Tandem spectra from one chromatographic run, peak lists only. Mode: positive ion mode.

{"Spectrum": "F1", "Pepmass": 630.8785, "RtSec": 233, "mz_values": [87.0462,89.0614,111.0480,113.0626,129.1060,131.0751,133.0890,155.0739,177.1167,199.1040,217.1113,261.1375,287.1574,349.1919,393.2199,437.2480,481.2734,525.3008], "intensity_values": [18.4,60.7,12.8,14.2,14.2,13.4,100.0,27.1,39.0,13.3,17.8,12.7,11.9,11.9,23.0,21.4,21.6,22.5]}

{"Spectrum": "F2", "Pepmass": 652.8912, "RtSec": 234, "mz_values": [87.0458,89.0617,111.0467,133.0889,155.0746,177.1161,217.1091,239.1567,243.1289,261.1379,305.1665,331.1845,349.1913,393.2212,437.2483,438.2487,481.2766,525.3016], "intensity_values": [13.2,63.5,14.3,100.0,13.0,32.0,15.5,11.5,10.3,18.0,19.9,10.9,27.4,27.2,30.3,12.4,26.0,10.2]}

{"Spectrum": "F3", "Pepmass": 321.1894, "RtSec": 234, "mz_values": [83.0868,108.0833,109.0869,126.0942,134.0988,136.0790,137.0816,148.0801,150.0950,151.0973,168.1060,169.1091,178.0903,196.1018,233.1705,261.1659,275.1828,285.1672], "intensity_values": [15.8,77.2,5.8,28.6,5.3,64.0,5.8,7.1,100.0,7.5,84.6,4.7,39.5,21.3,8.2,8.6,10.3,4.3]}

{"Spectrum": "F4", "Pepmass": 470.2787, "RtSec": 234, "mz_values": [126.0940,156.0793,166.0912,178.0909,180.1056,285.1676,344.1828,345.1898,346.1929,347.1916,470.2784], "intensity_values": [3.8,3.3,8.5,3.4,5.0,4.4,8.3,100.0,19.2,3.2,55.1]}

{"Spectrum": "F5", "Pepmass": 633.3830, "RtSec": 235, "mz_values": [87.0464,89.0620,111.0469,120.0845,126.0948,129.1040,133.0884,137.0627,155.0733,169.0972,177.1186,229.1528,287.1532,305.1625,343.1742,387.2221,437.2467,507.2392], "intensity_values": [27.1,66.0,15.9,38.2,11.6,31.4,100.0,14.9,11.1,11.7,25.6,11.8,12.6,12.4,13.4,17.4,18.0,11.3]}

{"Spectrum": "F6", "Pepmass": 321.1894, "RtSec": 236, "mz_values": [83.0875,108.0829,109.0863,122.1003,126.0937,134.0996,136.0788,137.0819,150.0946,151.0970,168.1057,169.1094,178.0901,179.0933,196.1018,233.1703,261.1664,275.1819], "intensity_values": [19.6,88.6,9.2,5.9,34.0,4.7,80.1,6.0,100.0,8.8,84.9,6.7,45.1,3.7,31.9,10.6,7.1,7.2]}

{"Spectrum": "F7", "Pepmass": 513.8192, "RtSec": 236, "mz_values": [86.0977,89.0620,90.0665,102.0699,124.0831,129.1048,131.0725,133.0889,134.0917,144.0797,146.0973,166.0927,177.1160,221.1448,229.1606,396.3435,414.3481,512.3185], "intensity_values": [6.4,76.9,8.2,10.1,8.9,7.9,10.8,100.0,8.5,29.8,8.9,15.1,65.3,14.9,23.2,6.7,8.1,8.9]}

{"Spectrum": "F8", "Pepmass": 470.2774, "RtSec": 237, "mz_values": [120.0815,126.0951,133.0872,166.0905,180.1061,285.1707,321.0543,344.1800,345.1902,346.1920,347.1914,468.3201,470.2758], "intensity_values": [3.2,5.4,3.1,8.2,4.3,6.2,7.4,9.7,100.0,19.5,3.9,4.1,46.4]}

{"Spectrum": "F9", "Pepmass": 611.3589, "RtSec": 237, "mz_values": [180.1056,194.0857,289.1604,301.1627,329.1579,343.1738,344.1814,345.1860,466.2435,467.2519,468.2609,469.2650,470.2679,486.2715,593.3481,594.3512,595.3536,611.3587], "intensity_values": [3.2,3.3,3.1,14.4,6.8,17.9,48.3,9.9,5.3,3.1,100.0,31.5,6.7,3.2,56.6,23.5,4.7,6.2]}

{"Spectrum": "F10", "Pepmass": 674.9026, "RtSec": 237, "mz_values": [87.0456,89.0611,111.0471,120.0820,131.0736,133.0886,137.0615,155.0734,177.1161,239.1550,243.1290,327.2050,349.1909,375.2109,393.2198,437.2487,481.2718,525.3018], "intensity_values": [25.2,86.6,13.7,12.7,9.5,100.0,9.7,16.9,46.9,11.6,11.6,10.0,18.8,11.4,23.3,29.1,22.4,16.2]}

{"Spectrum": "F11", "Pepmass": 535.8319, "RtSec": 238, "mz_values": [80.0564,86.0976,89.0611,102.0693,124.0838,129.1059,131.0726,133.0883,134.0924,136.0777,144.0798,155.1023,166.0940,177.1153,178.1192,188.1076,221.1427,265.1672], "intensity_values": [4.3,4.3,58.1,13.2,9.3,4.5,5.0,100.0,5.7,5.2,29.9,7.6,12.9,40.1,6.2,5.7,13.5,5.4]}

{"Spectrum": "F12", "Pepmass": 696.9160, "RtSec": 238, "mz_values": [87.0473,89.0611,111.0462,133.0884,137.0619,155.0732,177.1161,199.1021,243.1274,261.1373,287.1580,305.1636,331.1827,349.1912,393.2176,437.2449,481.2733,525.2980], "intensity_values": [12.2,75.0,10.0,100.0,14.4,10.5,43.2,10.1,14.2,23.8,12.3,23.7,12.5,24.7,28.1,33.7,26.1,20.3]}

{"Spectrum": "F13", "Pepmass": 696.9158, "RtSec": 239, "mz_values": [87.0448,89.0615,133.0885,155.0741,177.1154,217.1092,221.1436,243.1248,261.1376,283.1815,287.1554,305.1648,349.1890,393.2188,437.2453,481.2737,525.3004,569.3323], "intensity_values": [17.8,66.9,100.0,17.2,29.8,10.9,9.7,8.6,14.7,10.4,10.2,17.6,20.2,28.0,26.5,25.8,19.3,9.5]}

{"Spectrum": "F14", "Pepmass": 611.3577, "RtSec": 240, "mz_values": [129.1039,301.1621,331.1754,343.1730,344.1816,345.1861,359.1667,360.1758,466.2434,468.2603,469.2679,484.2591,485.2574,486.2709,591.3322,593.3508,594.3491,611.3493], "intensity_values": [10.8,17.5,12.9,16.2,43.5,9.8,39.5,26.2,31.6,100.0,29.1,13.0,9.7,9.9,17.1,55.8,29.9,12.3]}

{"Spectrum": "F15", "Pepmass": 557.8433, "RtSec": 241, "mz_values": [87.0453,89.0612,90.0645,102.0688,120.0817,124.0828,129.1044,133.0885,134.0912,144.0791,146.0962,155.1016,166.0915,177.1153,178.1218,188.1059,199.1302,221.1431], "intensity_values": [6.4,74.6,5.3,12.2,5.0,10.7,5.5,100.0,5.0,43.5,7.3,6.8,19.9,65.0,5.4,8.0,7.3,14.3]}

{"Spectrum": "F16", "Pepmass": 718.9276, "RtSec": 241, "mz_values": [87.0458,89.0609,129.1041,133.0883,155.0724,177.1162,221.1434,239.1530,305.1622,331.1818,349.1904,393.2165,437.2431,474.2339,481.2708,525.2986,569.3289,599.3216], "intensity_values": [13.4,73.9,12.6,100.0,12.1,40.6,14.2,10.0,10.7,11.8,16.1,27.4,28.2,10.8,18.6,25.2,9.3,12.9]}

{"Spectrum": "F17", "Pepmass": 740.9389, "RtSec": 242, "mz_values": [87.0452,89.0615,129.1042,131.0723,133.0885,177.1142,221.1413,239.1539,283.1830,305.1599,349.1900,393.2177,437.2447,481.2739,482.2684,525.2979,569.3253,613.3473], "intensity_values": [13.9,51.5,9.6,12.0,100.0,41.5,9.3,10.8,10.9,13.0,17.0,11.5,29.3,28.4,9.5,21.1,16.3,9.4]}

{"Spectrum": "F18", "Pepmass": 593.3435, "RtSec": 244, "mz_values": [343.1717,344.1783,345.1848,346.1898,466.2422,467.2488,468.2582,469.2630,470.2713,471.2758,591.3281,593.3436], "intensity_values": [100.0,89.1,31.0,5.9,7.0,5.3,47.7,29.5,16.1,5.1,11.8,71.7]}

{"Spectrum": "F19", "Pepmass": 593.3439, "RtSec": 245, "mz_values": [343.1716,344.1788,345.1824,468.2576,469.2640,470.2680,591.3275,593.3434], "intensity_values": [61.6,100.0,22.8,20.6,17.1,5.0,3.9,30.2]}

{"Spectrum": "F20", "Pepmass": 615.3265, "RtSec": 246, "mz_values": [148.0747,190.0866,202.0867,281.1662,313.1571,315.1738,325.1594,327.1756,344.1792,365.1533,366.1601,367.1672,490.2392,491.2464,492.2545,493.2590,613.3083,615.3268], "intensity_values": [6.2,9.4,18.8,4.9,12.1,10.2,16.5,6.7,6.5,28.2,32.8,10.0,36.5,36.6,20.2,5.6,9.1,100.0]}

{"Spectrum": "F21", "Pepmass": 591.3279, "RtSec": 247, "mz_values": [166.0888,343.1711,344.1784,345.1863,346.1897,468.2570,469.2637,470.2729,471.2765], "intensity_values": [3.7,22.0,32.7,56.1,6.3,5.6,5.0,100.0,15.0]}

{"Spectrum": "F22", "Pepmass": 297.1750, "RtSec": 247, "mz_values": [83.0868,122.0973,124.0765,126.0928,152.0720,166.0886,178.0872,180.1049,211.1272,212.1336,213.1416,225.1419,226.1500,270.1448,271.1484,272.1569,283.1502,285.1635], "intensity_values": [42.6,21.0,21.4,52.0,28.5,60.4,22.0,23.9,20.9,23.3,34.8,33.9,14.6,13.6,19.6,20.8,12.1,100.0]}

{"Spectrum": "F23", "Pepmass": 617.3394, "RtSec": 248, "mz_values": [148.0755,190.0865,202.0867,281.1674,315.1734,327.1733,345.1864,367.1675,383.1342,448.2672,470.2743,477.9971,492.2547,493.2576,540.0149,595.3578,615.3248,617.3403], "intensity_values": [12.2,20.4,37.7,7.3,26.0,22.5,6.0,17.1,5.0,5.1,8.2,7.0,61.9,21.3,17.5,7.3,8.9,100.0]}

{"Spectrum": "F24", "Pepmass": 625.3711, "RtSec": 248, "mz_values": [468.2581,477.9977,540.0155,558.0240,622.0395,623.0421], "intensity_values": [4.0,4.6,12.0,3.4,100.0,26.0]}

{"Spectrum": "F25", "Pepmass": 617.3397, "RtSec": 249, "mz_values": [148.0750,190.0858,202.0864,281.1678,315.1721,327.1710,367.1681,393.9757,448.2614,455.9938,470.2725,475.9987,477.9967,492.2543,493.2578,540.0145,558.0226,617.3384], "intensity_values": [14.0,24.3,42.4,6.3,25.5,24.4,18.8,9.1,5.8,6.1,6.2,9.9,14.9,66.3,22.2,39.3,12.1,100.0]}

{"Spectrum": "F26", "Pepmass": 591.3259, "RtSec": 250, "mz_values": [166.0878,343.1700,344.1774,345.1862,346.1893,470.2721,471.2757], "intensity_values": [4.4,3.9,7.4,58.1,6.8,100.0,15.4]}

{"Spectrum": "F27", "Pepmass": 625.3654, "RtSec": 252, "mz_values": [344.1767,393.9749,468.2547,469.2609,475.9970,477.9942,540.0122,558.0229,593.3399,594.3419,622.0361,623.0381], "intensity_values": [4.7,3.5,11.6,3.9,3.8,5.3,12.6,4.9,8.2,3.5,100.0,26.0]}

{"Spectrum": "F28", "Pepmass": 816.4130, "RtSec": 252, "mz_values": [159.0904,242.1523,243.1379,246.1262,256.1475,260.1659,274.1221,284.1447,285.1464,301.1679,315.1474,412.2027,413.2003,543.2971,544.3015,545.3033,686.3380,816.4140], "intensity_values": [8.7,14.1,15.5,6.0,15.8,23.3,22.3,41.3,9.3,6.9,8.4,44.7,11.4,100.0,28.3,9.6,5.3,9.0]}

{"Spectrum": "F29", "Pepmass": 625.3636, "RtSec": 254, "mz_values": [229.1558,272.1776,468.2518,477.9944,540.0106,558.0231,622.0346,623.0373], "intensity_values": [4.4,3.2,3.4,4.1,12.3,3.6,100.0,25.1]}

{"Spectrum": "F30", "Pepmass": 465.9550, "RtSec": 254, "mz_values": [89.0609,133.0862,138.0537,180.1043,299.1414,301.1608,345.1484,346.1493], "intensity_values": [3.2,5.0,3.1,4.8,14.4,3.9,100.0,3.9]}

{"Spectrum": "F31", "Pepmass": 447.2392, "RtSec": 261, "mz_values": [83.0861,121.0649,126.0912,127.0968,168.1022,175.0733,189.0901,191.1052,192.1055,225.1374,285.1112,285.1621,301.1512,331.1637,343.1670,344.1735,345.1727,438.2246], "intensity_values": [8.9,4.3,25.4,4.0,14.7,6.3,4.4,38.4,5.3,3.8,4.4,10.4,10.3,7.0,100.0,60.0,11.5,4.2]}

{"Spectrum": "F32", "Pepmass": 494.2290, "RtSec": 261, "mz_values": [120.0832,220.9267,369.1380,415.3375,491.3331,494.2277], "intensity_values": [4.9,4.9,11.1,4.8,5.8,100.0]}

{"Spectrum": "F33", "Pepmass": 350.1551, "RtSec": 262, "mz_values": [126.0891,148.0766,152.0525,166.0867,167.0872,180.0489,181.0536,198.0585,257.1319], "intensity_values": [5.1,5.3,41.6,86.3,8.6,100.0,9.5,32.0,7.3]}

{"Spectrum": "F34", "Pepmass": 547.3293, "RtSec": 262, "mz_values": [126.0918,144.0769,180.0985,191.1056,225.1361,271.1413,272.1537,273.1555,297.1601,298.1678,299.1717,420.2279,421.2397,422.2446,423.2476,424.2535,545.3217,547.3290], "intensity_values": [5.1,3.7,5.3,3.7,4.9,10.2,26.0,5.3,32.5,100.0,19.8,4.7,5.3,67.8,27.7,9.2,9.6,57.8]}

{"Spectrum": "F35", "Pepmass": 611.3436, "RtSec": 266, "mz_values": [129.1019,180.1009,191.1032,194.0815,301.1549,303.1711,304.1778,319.1664,320.1696,331.1663,358.1870,359.1572,359.1941,360.2032,466.2335,484.2800,485.2827,609.3656], "intensity_values": [5.1,4.8,3.7,4.8,17.8,12.2,3.8,100.0,23.4,4.0,5.5,3.6,15.0,8.6,4.1,21.1,7.6,22.2]}

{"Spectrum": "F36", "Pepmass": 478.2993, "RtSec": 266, "mz_values": [380.3325,381.3345,382.3383,398.3428,399.3446,478.3003], "intensity_values": [100.0,33.3,6.1,37.1,13.1,30.0]}

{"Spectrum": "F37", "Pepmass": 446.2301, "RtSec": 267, "mz_values": [102.0704,111.0417,124.0744,126.0899,164.0712,191.1022,211.1463,217.0839,236.1137,266.1284,301.1529,341.1535,343.1657,344.1718,345.1711], "intensity_values": [6.3,5.1,11.8,9.4,4.7,24.2,5.0,7.8,5.4,10.3,6.2,4.9,100.0,24.2,4.8]}

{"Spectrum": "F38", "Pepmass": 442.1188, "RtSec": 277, "mz_values": [266.1277,271.0688,272.0722,299.0637,300.0677,317.0749,404.2037,442.1196], "intensity_values": [2.6,15.8,2.5,82.4,16.5,5.9,3.1,100.0]}

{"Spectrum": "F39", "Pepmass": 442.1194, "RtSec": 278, "mz_values": [83.0848,126.0895,168.0989,271.0685,299.0644,300.0696,343.1667,406.2086,442.1198], "intensity_values": [7.3,6.9,8.1,12.4,63.3,10.2,9.6,5.6,100.0]}

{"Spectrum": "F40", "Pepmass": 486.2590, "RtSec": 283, "mz_values": [83.0866,126.0893,180.1004,182.0788,286.1281,287.1398,301.1519,303.1685,329.1501,330.1514,345.1452,346.1508,359.1602,361.1768,362.1768,426.2383,483.2303,486.2609], "intensity_values": [7.0,6.6,13.8,15.2,7.9,10.3,11.4,9.4,7.0,8.1,23.3,35.4,9.4,76.7,15.6,13.2,5.1,100.0]}

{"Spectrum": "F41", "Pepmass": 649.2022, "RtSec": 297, "mz_values": [80.0540,89.0589,102.0672,124.0808,133.0852,134.0912,146.0934,177.1131,210.1197,217.1376,221.1265,384.1430,402.1534,403.1479,509.2202,525.2255,527.2324,528.2305], "intensity_values": [14.9,18.0,8.0,9.5,29.6,8.7,7.7,13.3,7.7,5.2,6.9,18.1,28.8,7.0,16.7,6.4,100.0,13.5]}

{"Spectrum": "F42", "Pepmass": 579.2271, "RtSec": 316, "mz_values": [128.9521,301.1437,577.3461,579.2288], "intensity_values": [6.6,5.2,15.9,100.0]}

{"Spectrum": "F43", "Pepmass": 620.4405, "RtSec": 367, "mz_values": [125.9910,133.0857,289.9451,291.9407,331.9543,333.9500,351.9588,393.9729,413.9775,415.9723,455.9879,457.9835,475.9918,477.9906,478.9887,540.0063,541.0140,558.0182], "intensity_values": [4.2,6.7,5.9,5.4,11.0,4.2,6.9,20.1,12.4,12.3,20.8,5.2,19.4,32.2,4.8,100.0,12.2,29.5]}

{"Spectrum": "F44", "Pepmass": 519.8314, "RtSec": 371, "mz_values": [89.0595,102.0667,133.0851,134.0883,144.0766,147.0796,166.0895,177.1122,191.1060,221.1389,259.2045,305.1563,349.1842,393.2096,437.2331,481.2596,482.2627,495.2565], "intensity_values": [74.7,15.7,100.0,12.5,23.6,40.4,14.8,48.6,19.9,16.6,14.6,15.3,16.8,19.9,34.5,47.4,12.3,19.1]}

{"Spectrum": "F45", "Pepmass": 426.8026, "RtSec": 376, "mz_values": [90.0548,183.1730,223.1366,225.1515,241.1483,259.1559,266.1792,267.1841,272.2211,284.1895,285.1930,302.1992,303.2033,310.1689,311.1709,328.1789,329.1815,399.2139], "intensity_values": [49.9,6.7,22.7,8.2,18.4,6.4,95.4,11.6,12.3,97.4,12.8,31.2,7.0,100.0,18.8,75.1,9.5,9.7]}

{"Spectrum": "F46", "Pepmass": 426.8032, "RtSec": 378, "mz_values": [90.0541,142.9871,223.1363,241.1450,259.1559,266.1792,267.1830,272.2203,284.1891,285.1936,302.1983,310.1674,311.1723,314.1657,328.1777,329.1802,346.1851,399.2141], "intensity_values": [34.6,5.5,14.2,14.3,7.3,71.9,17.4,7.8,62.7,21.9,38.1,100.0,21.3,6.2,60.1,6.6,11.3,9.1]}

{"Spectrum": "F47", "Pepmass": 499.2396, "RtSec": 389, "mz_values": [124.9995,184.0730,237.0994,238.1015,278.1357,292.1519,306.1259,320.1439,337.1509,338.1546,339.1582,346.1255,380.2029,381.2062,382.2041,406.1829,407.1866,499.2424], "intensity_values": [6.5,34.2,6.2,23.0,5.4,5.1,13.0,33.0,7.0,74.0,19.7,9.8,100.0,38.9,5.4,47.5,18.2,9.8]}

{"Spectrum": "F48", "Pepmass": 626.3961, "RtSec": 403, "mz_values": [541.0096,542.0165,559.0206,623.0317,624.0347,626.3954], "intensity_values": [3.8,1.5,1.9,36.6,10.2,100.0]}

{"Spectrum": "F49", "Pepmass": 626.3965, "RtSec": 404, "mz_values": [541.0103,559.0185,623.0328,624.0336,626.3959], "intensity_values": [6.8,4.2,81.1,22.6,100.0]}

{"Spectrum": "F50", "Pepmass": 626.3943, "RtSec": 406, "mz_values": [456.9922,478.9934,540.0024,541.0096,559.0194,623.0325,624.0340,626.3960], "intensity_values": [3.7,4.7,3.5,7.7,5.2,100.0,30.2,24.4]}

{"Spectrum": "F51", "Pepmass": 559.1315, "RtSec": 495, "mz_values": [73.0472,207.0338,208.0354,209.0351,223.0644,224.0629,225.0587,266.9984,268.9999,281.0522,283.0481,287.0046,299.0615,301.0612,356.0755,357.0675,358.0716,559.1313], "intensity_values": [5.6,5.9,4.9,4.3,11.1,6.2,16.6,7.3,6.7,5.1,8.4,4.2,5.1,11.6,4.0,15.5,5.2,100.0]}

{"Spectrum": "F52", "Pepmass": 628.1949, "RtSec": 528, "mz_values": [73.0467,149.0441,207.0330,223.0636,224.0640,225.0450,266.9991,281.0506,282.0515,285.0082,299.0612,341.0169,355.0692,356.0704,357.0696,359.0287,371.1011,372.1011], "intensity_values": [11.7,9.8,14.6,48.7,10.8,15.1,28.8,32.7,10.8,31.0,26.9,18.7,100.0,36.6,16.7,15.4,15.2,7.3]}

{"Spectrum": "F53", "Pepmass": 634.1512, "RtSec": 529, "mz_values": [149.0481,223.0623,225.0580,226.0656,282.0514,283.0456,286.0129,287.0071,301.0586,343.0191,344.0206,355.0751,356.0700,357.0691,358.0661,359.0666,373.0950,634.1512], "intensity_values": [4.3,5.7,6.9,5.2,4.8,3.8,4.9,3.8,4.1,5.4,3.4,3.7,14.6,10.8,17.6,9.2,5.9,100.0]}

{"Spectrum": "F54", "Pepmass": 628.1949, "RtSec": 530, "mz_values": [207.0301,223.0645,224.0630,225.0412,267.0004,281.0516,282.0539,285.0110,286.0084,299.0607,341.0166,342.0183,355.0699,356.0721,357.0667,359.0321,371.1028,625.3960], "intensity_values": [15.6,71.2,13.3,28.0,42.9,30.6,14.0,23.5,16.6,30.7,35.8,11.4,100.0,48.4,21.3,16.6,21.7,18.4]}

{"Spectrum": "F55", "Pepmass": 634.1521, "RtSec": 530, "mz_values": [184.8897,223.0605,224.0647,283.0419,284.0460,285.0146,301.0550,357.0636,358.0604,634.1519], "intensity_values": [9.1,10.3,7.5,8.2,7.5,6.9,7.9,7.1,9.1,100.0]}

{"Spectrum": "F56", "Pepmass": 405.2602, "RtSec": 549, "mz_values": [184.8873,405.2613], "intensity_values": [5.3,100.0]}

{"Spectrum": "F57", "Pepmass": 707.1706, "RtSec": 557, "mz_values": [164.9197,223.0639,224.0620,225.0413,242.8470,281.0501,299.0797,341.0144,343.0161,355.0680,356.0733,357.0691,358.0673,359.0313,361.0282,371.1001,431.0829,707.1680], "intensity_values": [2.5,8.6,2.5,3.0,2.5,3.2,2.4,3.7,4.7,11.7,6.7,15.9,4.3,3.2,2.5,2.9,2.8,100.0]}

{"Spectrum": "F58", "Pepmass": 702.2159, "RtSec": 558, "mz_values": [73.0462,207.0318,223.0632,225.0448,266.9987,281.0495,282.0537,285.0089,299.0621,341.0197,355.0697,356.0729,357.0673,359.0292,360.0301,371.1005,429.0898,430.0876], "intensity_values": [10.1,9.9,37.1,10.5,24.1,38.1,10.3,28.0,26.1,41.1,100.0,28.8,18.7,24.5,11.2,29.2,18.1,10.5]}

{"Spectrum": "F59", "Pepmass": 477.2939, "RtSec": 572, "mz_values": [80.9487,82.9457,147.1194,148.1191,184.8876,242.8470,251.0464,253.0424,254.0451,307.1119,309.1056,310.1098,363.1662,364.1779,365.1675], "intensity_values": [9.5,10.3,6.3,5.1,19.9,5.6,6.4,100.0,11.5,7.4,48.0,8.9,9.1,8.3,22.0]}

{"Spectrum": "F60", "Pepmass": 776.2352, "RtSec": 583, "mz_values": [73.0467,147.0659,223.0644,267.0018,281.0502,282.0469,285.0101,299.0610,341.0211,355.0709,356.0703,357.0680,359.0289,360.0296,371.1021,372.1033,429.0842,430.0905], "intensity_values": [11.6,10.9,39.8,20.1,39.5,9.9,19.2,31.5,25.4,100.0,33.4,25.9,23.3,9.5,28.8,12.9,21.6,11.5]}

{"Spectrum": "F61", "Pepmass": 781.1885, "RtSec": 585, "mz_values": [73.0483,207.0322,223.0622,225.0582,281.0529,299.0620,301.0721,341.0195,355.0665,356.0713,357.0674,359.0242,361.0107,431.0800,445.1248,625.4242,685.3793,781.1884], "intensity_values": [3.5,3.9,6.2,3.6,5.8,11.0,3.9,5.9,15.9,15.6,12.6,3.6,3.7,8.2,5.2,3.8,3.9,100.0]}

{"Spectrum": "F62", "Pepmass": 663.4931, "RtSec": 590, "mz_values": [128.0312,334.2374,421.2700,422.2704,439.2035,558.4594,576.4609,577.4669,625.4150,645.4758,663.4942], "intensity_values": [4.1,3.5,13.3,4.1,1.5,1.5,9.9,4.3,2.6,2.6,100.0]}

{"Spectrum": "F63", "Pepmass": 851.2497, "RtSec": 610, "mz_values": [73.0469,149.0437,223.0624,266.9991,281.0527,282.0555,297.0803,299.0616,341.0160,342.0199,355.0705,356.0718,357.0678,359.0288,371.1028,415.0352,429.0892,445.1211], "intensity_values": [13.1,8.3,19.9,16.0,21.7,9.9,9.9,16.8,17.1,10.6,100.0,36.1,21.8,21.0,28.6,8.3,21.4,9.5]}

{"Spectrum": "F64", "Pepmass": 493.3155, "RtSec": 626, "mz_values": [80.9468,90.9762,318.7889,363.7915,493.3148], "intensity_values": [6.9,5.2,8.0,5.0,100.0]}

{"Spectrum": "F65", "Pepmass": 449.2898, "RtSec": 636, "mz_values": [80.9476,82.9431,184.8857,187.0342,337.1628,449.2870], "intensity_values": [5.1,5.6,6.0,4.4,5.1,100.0]}

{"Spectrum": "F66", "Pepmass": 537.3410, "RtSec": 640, "mz_values": [80.9468,82.9444,90.9750,281.2936,282.2792,535.3152,537.3412], "intensity_values": [4.8,4.7,4.2,4.1,25.3,4.8,100.0]}

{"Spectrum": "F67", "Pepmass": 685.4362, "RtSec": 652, "mz_values": [685.4361,685.5385], "intensity_values": [100.0,0.6]}

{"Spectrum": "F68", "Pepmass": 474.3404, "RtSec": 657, "mz_values": [80.9488,90.9755,158.9642,175.0335,208.0418,209.0505,471.3341,474.3405], "intensity_values": [4.9,7.1,9.0,3.8,20.9,6.0,5.0,100.0]}

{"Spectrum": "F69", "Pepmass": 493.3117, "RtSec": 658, "mz_values": [90.9759,158.9663,363.7942,491.2760,493.3130], "intensity_values": [6.3,8.9,4.2,4.4,100.0]}

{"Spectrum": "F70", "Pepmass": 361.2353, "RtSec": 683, "mz_values": [90.9765,158.9647,226.9516,249.1072,361.2348], "intensity_values": [10.3,4.9,4.5,5.5,100.0]}

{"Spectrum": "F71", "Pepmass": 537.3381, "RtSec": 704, "mz_values": [90.9746,132.9862,158.9651,281.2939,282.2778,283.2799,299.3086,535.3229,537.3400], "intensity_values": [3.6,5.7,3.8,7.9,32.3,6.2,4.8,4.2,100.0]}

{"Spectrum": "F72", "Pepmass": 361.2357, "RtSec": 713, "mz_values": [158.9630,361.2354], "intensity_values": [3.7,100.0]}

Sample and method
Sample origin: Homo sapiens
Instrument: maXis
Preparation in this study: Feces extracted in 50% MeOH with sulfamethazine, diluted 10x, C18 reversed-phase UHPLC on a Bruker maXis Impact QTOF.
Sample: treatment: with buffer; material: feces; method: C18 RP-UHPLC, Bruker maXis Impact; extract: 50% methanol; clinical group: HIV infection with opioid and methamphetamine addiction
Dataset: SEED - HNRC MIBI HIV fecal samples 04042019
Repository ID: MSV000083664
